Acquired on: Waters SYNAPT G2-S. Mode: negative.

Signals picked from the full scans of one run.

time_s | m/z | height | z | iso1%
514 | 461.289 | 1.6e3 | - | -
514 | 535.310 | 1.3e3 | - | -
514 | 545.272 | 9.6e2 | - | -
515 | 505.256 | 8.5e3 | 1 | 28
515 | 427.321 | 7.5e3 | - | -
515 | 457.295 | 4.0e3 | - | -
515 | 437.268 | 2.9e3 | - | -
515 | 607.285 | 2.3e3 | - | -
515 | 521.291 | 2.3e3 | - | -
515 | 339.184 | 1.8e3 | - | -
515 | 428.247 | 1.7e3 | - | -
515 | 378.232 | 1.5e3 | - | -
515 | 479.240 | 1.5e3 | - | -
515 | 305.177 | 1.4e3 | - | -
515 | 738.510 | 1.0e3 | - | -
516 | 488.345 | 5.4e3 | - | -
516 | 559.384 | 3.4e3 | - | -
516 | 523.308 | 2.7e3 | - | -
516 | 598.339 | 2.0e3 | - | -
516 | 451.244 | 1.3e3 | - | -
518 | 311.222 | 8.2e3 | - | -
518 | 381.227 | 5.7e3 | 1 | 24
518 | 675.334 | 1.6e3 | - | -
518 | 416.248 | 1.5e3 | - | -
518 | 529.280 | 1.4e3 | - | -
518 | 733.388 | 1.3e3 | - | -
519 | 615.352 | 5.5e3 | 1 | 40
519 | 495.259 | 4.9e3 | - | -
519 | 389.196 | 4.4e3 | - | -
519 | 439.284 | 3.6e3 | - | -
519 | 459.272 | 3.5e3 | 1 | 42
519 | 463.305 | 2.5e3 | 1 | 35
519 | 360.221 | 1.9e3 | - | -
519 | 689.388 | 1.4e3 | - | -
519 | 743.364 | 1.3e3 | - | -
519 | 446.257 | 1.0e3 | - | -
520 | 425.305 | 6.7e3 | - | -
520 | 447.309 | 3.7e3 | 1 | 43
520 | 496.309 | 3.4e3 | 1 | 29
520 | 496.268 | 3.2e3 | - | -
520 | 446.291 | 3.1e3 | - | -
520 | 537.282 | 2.7e3 | 1 | 44
520 | 611.265 | 2.3e3 | - | -
520 | 556.329 | 1.4e3 | - | -
520 | 464.277 | 1.0e3 | - | -
521 | 321.210 | 6.2e3 | 1 | 20
521 | 515.298 | 5.8e3 | - | -
521 | 580.326 | 5.3e3 | - | -
521 | 497.253 | 2.8e3 | - | -
521 | 542.287 | 1.9e3 | - | -
521 | 749.456 | 1.5e3 | - | -
521 | 748.527 | 1.5e3 | - | -
521 | 369.227 | 1.4e3 | - | -
521 | 871.529 | 1.1e3 | - | -
521 | 441.299 | 1.1e3 | - | -
522 | 693.420 | 6.9e3 | 1 | 46
522 | 669.324 | 4.4e3 | 1 | 38
522 | 457.331 | 4.3e3 | - | -
522 | 503.278 | 4.1e3 | - | -
522 | 277.144 | 3.7e3 | - | -
522 | 735.427 | 2.7e3 | - | -
522 | 473.286 | 1.9e3 | - | -
522 | 233.155 | 1.8e3 | - | -
522 | 553.277 | 1.8e3 | - | -
522 | 205.160 | 1.6e3 | - | -
522 | 357.264 | 1.2e3 | - | -
522 | 474.290 | 1.1e3 | - | -
522 | 594.305 | 1.0e3 | - | -
522 | 537.329 | 9.7e2 | - | -
523 | 483.236 | 5.9e3 | - | -
523 | 293.212 | 4.9e3 | - | -
523 | 288.619 | 3.4e3 | 2 | 37
523 | 403.248 | 2.1e3 | - | -
523 | 443.173 | 1.7e3 | - | -
523 | 521.309 | 1.5e3 | - | -
523 | 416.280 | 1.3e3 | - | -
523 | 547.286 | 1.3e3 | - | -
523 | 548.302 | 1.2e3 | 1 | 50
523 | 537.245 | 1.2e3 | - | -
524 | 592.293 | 6.4e3 | - | -
524 | 464.246 | 5.6e3 | 1 | 35
524 | 467.241 | 2.8e3 | - | -
524 | 507.234 | 1.8e3 | - | -
524 | 543.294 | 1.2e3 | - | -
524 | 524.342 | 1.1e3 | - | -
525 | 541.313 | 8.7e3 | 1 | 37
525 | 501.320 | 8.5e3 | 1 | 32
525 | 379.212 | 6.5e3 | - | -
525 | 475.333 | 4.9e3 | - | -
525 | 579.283 | 3.9e3 | 1 | 32
525 | 309.207 | 2.3e3 | - | -
525 | 575.393 | 1.9e3 | - | -
525 | 613.243 | 1.8e3 | - | -
525 | 711.334 | 1.0e3 | - | -
525 | 673.318 | 1.0e3 | - | -
525 | 517.254 | 1.0e3 | - | -
526 | 461.253 | 3.9e3 | 1 | 34
526 | 568.265 | 2.3e3 | - | -
526 | 555.328 | 2.3e3 | - | -
526 | 588.329 | 1.3e3 | - | -
526 | 533.310 | 1.1e3 | - | -
527 | 459.285 | 5.5e3 | 1 | 26
527 | 725.349 | 2.8e3 | 1 | 38
527 | 657.323 | 2.1e3 | - | -
527 | 520.267 | 1.7e3 | - | -
527 | 627.316 | 1.6e3 | - | -
529 | 457.256 | 7.9e3 | 1 | 28
529 | 631.347 | 5.5e3 | 1 | 33
529 | 625.244 | 4.5e3 | - | -
529 | 441.300 | 3.4e3 | - | -
529 | 480.274 | 3.3e3 | - | -
529 | 351.219 | 2.3e3 | - | -
529 | 505.257 | 1.9e3 | - | -
529 | 449.326 | 1.8e3 | - | -
529 | 445.296 | 1.6e3 | - | -
529 | 655.308 | 1.4e3 | - | -
529 | 531.331 | 9.7e2 | - | -
530 | 582.345 | 6.5e3 | - | -
530 | 557.367 | 5.5e3 | - | -
530 | 498.261 | 5.1e3 | - | -
530 | 645.493 | 4.4e3 | 1 | 42
530 | 462.286 | 2.7e3 | 1 | 37
530 | 455.279 | 1.6e3 | - | -
530 | 579.350 | 1.3e3 | - | -
530 | 524.350 | 1.3e3 | - | -
530 | 764.521 | 9.7e2 | - | -
531 | 515.357 | 7.2e3 | - | -
531 | 865.318 | 4.0e3 | - | -
531 | 410.234 | 2.4e3 | - | -
531 | 783.360 | 2.1e3 | - | -
531 | 776.542 | 1.2e3 | - | -
531 | 899.492 | 1.2e3 | - | -
531 | 509.249 | 1.1e3 | - | -
531 | 902.517 | 9.3e2 | - | -
532 | 851.476 | 8.8e3 | 1 | 50
532 | 279.163 | 7.0e3 | 1 | 15
532 | 434.236 | 4.8e3 | 1 | 40
532 | 386.237 | 2.7e3 | - | -
532 | 277.184 | 2.1e3 | - | -
532 | 897.483 | 1.9e3 | - | -
532 | 827.411 | 1.4e3 | - | -
532 | 876.508 | 1.3e3 | - | -
532 | 327.233 | 9.3e2 | - | -
533 | 555.273 | 7.6e3 | 1 | 29
533 | 469.295 | 6.5e3 | - | -
533 | 580.326 | 5.1e3 | 1 | 52
533 | 551.298 | 3.1e3 | 1 | 49
533 | 635.415 | 2.4e3 | - | -
533 | 929.463 | 2.0e3 | 1 | 67
533 | 475.262 | 2.0e3 | - | -
533 | 523.229 | 2.0e3 | - | -
533 | 433.259 | 1.8e3 | - | -
533 | 307.192 | 1.2e3 | - | -
533 | 791.457 | 1.2e3 | - | -
533 | 603.388 | 1.1e3 | - | -
533 | 849.459 | 1.1e3 | - | -
533 | 793.407 | 1.0e3 | - | -
534 | 432.220 | 3.2e3 | - | -
534 | 809.466 | 2.1e3 | 1 | 56
534 | 490.280 | 2.1e3 | - | -
534 | 531.294 | 2.1e3 | - | -
534 | 493.255 | 1.8e3 | - | -
534 | 336.189 | 9.4e2 | - | -
535 | 439.321 | 7.6e3 | 1 | 35
535 | 531.271 | 2.7e3 | - | -
535 | 279.233 | 1.7e3 | - | -
535 | 624.202 | 1.5e3 | - | -
535 | 637.296 | 1.4e3 | - | -
536 | 618.303 | 8.4e3 | 1 | 34
536 | 275.168 | 8.1e3 | 1 | 13
536 | 455.316 | 5.6e3 | - | -
536 | 713.311 | 4.8e3 | - | -
536 | 505.351 | 4.6e3 | - | -
536 | 437.305 | 3.5e3 | - | -
536 | 430.263 | 3.2e3 | - | -
536 | 194.906 | 2.9e3 | - | -
536 | 745.249 | 2.2e3 | - | -
536 | 392.247 | 2.1e3 | - | -
536 | 612.314 | 1.5e3 | - | -
536 | 459.310 | 1.2e3 | - | -
537 | 467.241 | 6.3e3 | - | -
537 | 523.267 | 4.8e3 | - | -
537 | 335.186 | 4.3e3 | - | -
537 | 522.324 | 2.7e3 | 1 | 42
537 | 183.012 | 2.6e3 | - | -
537 | 659.304 | 2.3e3 | - | -
537 | 445.222 | 2.2e3 | - | -
537 | 544.266 | 2.2e3 | - | -
537 | 417.191 | 1.9e3 | - | -
537 | 380.215 | 1.8e3 | - | -
537 | 779.361 | 1.3e3 | - | -
537 | 465.156 | 9.7e2 | - | -
537 | 323.168 | 9.3e2 | - | -
538 | 397.225 | 8.3e3 | 1 | 19
538 | 586.297 | 7.2e3 | - | -
538 | 480.272 | 4.6e3 | - | -
538 | 793.401 | 4.2e3 | 1 | 47
538 | 409.310 | 3.6e3 | - | -
538 | 504.272 | 3.3e3 | - | -
538 | 601.372 | 2.6e3 | - | -
